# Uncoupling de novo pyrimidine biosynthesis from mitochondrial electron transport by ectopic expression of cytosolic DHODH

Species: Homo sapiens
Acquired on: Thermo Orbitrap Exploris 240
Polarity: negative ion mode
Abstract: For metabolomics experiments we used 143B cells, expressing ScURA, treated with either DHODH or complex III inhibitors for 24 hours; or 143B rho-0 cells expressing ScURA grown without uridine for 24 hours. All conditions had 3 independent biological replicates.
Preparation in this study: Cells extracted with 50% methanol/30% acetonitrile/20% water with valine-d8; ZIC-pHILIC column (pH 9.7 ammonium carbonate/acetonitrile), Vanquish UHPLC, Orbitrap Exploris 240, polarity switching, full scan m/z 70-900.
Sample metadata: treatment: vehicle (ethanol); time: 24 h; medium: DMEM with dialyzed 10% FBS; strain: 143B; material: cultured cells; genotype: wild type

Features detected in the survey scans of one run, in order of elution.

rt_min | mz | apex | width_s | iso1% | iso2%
0.37 | 228.932 | 5.4e5 | 21 | - | -
0.37 | 162.960 | 3.1e5 | 8 | - | -
0.37 | 71.014 | 1.6e5 | 5 | - | -
0.40 | 253.217 | 2.0e5 | 29 | - | -
0.40 | 194.906 | 1.4e5 | 8 | - | -
0.43 | 226.864 | 5.0e5 | 22 | - | -
0.43 | 204.913 | 2.3e5 | 9 | - | -
0.43 | 131.071 | 1.6e5 | 7 | - | -
0.46 | 206.047 | 3.6e5 | 12 | - | -
0.46 | 311.169 | 1.3e5 | 5 | - | -
0.48 | 60.987 | 8.2e5 | 7 | - | -
0.49 | 140.978 | 2.1e5 | 12 | - | -
0.49 | 98.967 | 2.0e5 | 6 | - | -
0.51 | 61.000 | 7.8e5 | 8 | - | -
0.54 | 60.987 | 4.7e5 | 22 | - | -
0.54 | 297.243 | 1.9e5 | 7 | - | -
0.56 | 377.982 | 1.9e5 | 19 | - | -
0.57 | 61.000 | 6.0e5 | 13 | - | -
0.57 | 60.996 | 4.9e5 | 11 | - | -
0.57 | 224.166 | 2.0e5 | 14 | - | -
0.59 | 235.121 | 2.6e5 | 48 | - | -
0.62 | 167.058 | 2.1e5 | 7 | - | -
0.65 | 325.184 | 2.9e5 | 24 | - | -
0.65 | 178.903 | 1.8e5 | 27 | - | -
0.69 | 199.000 | 1.5e5 | 5 | - | -
0.70 | 60.981 | 2.6e5 | 83 | - | -
0.70 | 61.001 | 2.4e5 | 22 | - | -
0.70 | 281.249 | 1.9e5 | 18 | - | -
0.70 | 146.966 | 1.7e5 | 9 | - | -
0.72 | 84.009 | 3.0e5 | 35 | - | -
0.73 | 185.118 | 1.6e5 | 9 | - | -
0.75 | 89.043 | 3.0e5 | 11 | - | -
0.75 | 60.982 | 2.4e5 | 46 | - | -
0.77 | 226.862 | 5.4e5 | 26 | - | -
0.77 | 255.237 | 1.8e5 | 18 | - | -
0.78 | 239.140 | 6.8e5 | 61 | - | -
0.83 | 71.014 | 1.7e5 | 14 | - | -
0.84 | 244.906 | 1.9e5 | 21 | - | -
0.86 | 226.864 | 4.6e5 | 10 | - | -
0.88 | 115.004 | 2.1e5 | 5 | - | -
